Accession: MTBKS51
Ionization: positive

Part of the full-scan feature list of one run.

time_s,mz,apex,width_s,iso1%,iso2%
892,593.583,6.6e1,10,-,-
892,447.373,5.9e1,12,-,-
892,746.561,5.9e1,12,-,-
892,433.354,5.6e1,10,-,-
892,414.419,5.0e1,6,-,-
892,637.636,4.6e1,4,-,-
893,465.423,1.3e2,18,-,-
893,455.444,1.1e2,8,-,-
893,634.622,9.2e1,7,-,-
893,614.570,7.0e1,6,-,-
893,598.519,6.4e1,5,-,-
893,554.452,5.5e1,8,-,-
893,284.295,3.8e1,5,-,-
893,469.458,1.1e2,8,-,-
893,474.415,8.2e1,6,-,-
893,547.497,8.0e1,6,-,-
893,567.571,6.9e1,7,-,-
893,443.437,5.1e1,5,-,-
893,485.493,5.0e1,9,-,-
893,645.618,4.7e1,6,-,-
893,652.664,4.3e1,7,-,-
894,539.534,7.9e1,20,-,-
894,463.407,7.5e1,23,-,-
894,648.636,7.4e1,13,-,-
894,434.380,6.3e1,5,-,-
894,401.297,4.8e1,7,-,-
894,158.971,4.5e1,5,-,-
894,526.427,1.1e2,4,-,-
894,483.474,9.7e1,11,-,-
894,664.669,5.9e1,9,51,-
894,600.450,3.8e1,6,-,-
894,458.477,3.8e1,7,-,-
895,442.443,1.2e2,31,-,-
895,563.532,1.0e2,11,-,-
895,559.498,7.6e1,6,-,-
895,394.353,6.5e1,10,-,-
895,672.636,6.2e1,7,-,-
895,684.629,5.7e1,5,-,-
896,554.565,9.8e1,11,53,-
896,284.917,7.8e1,12,-,-
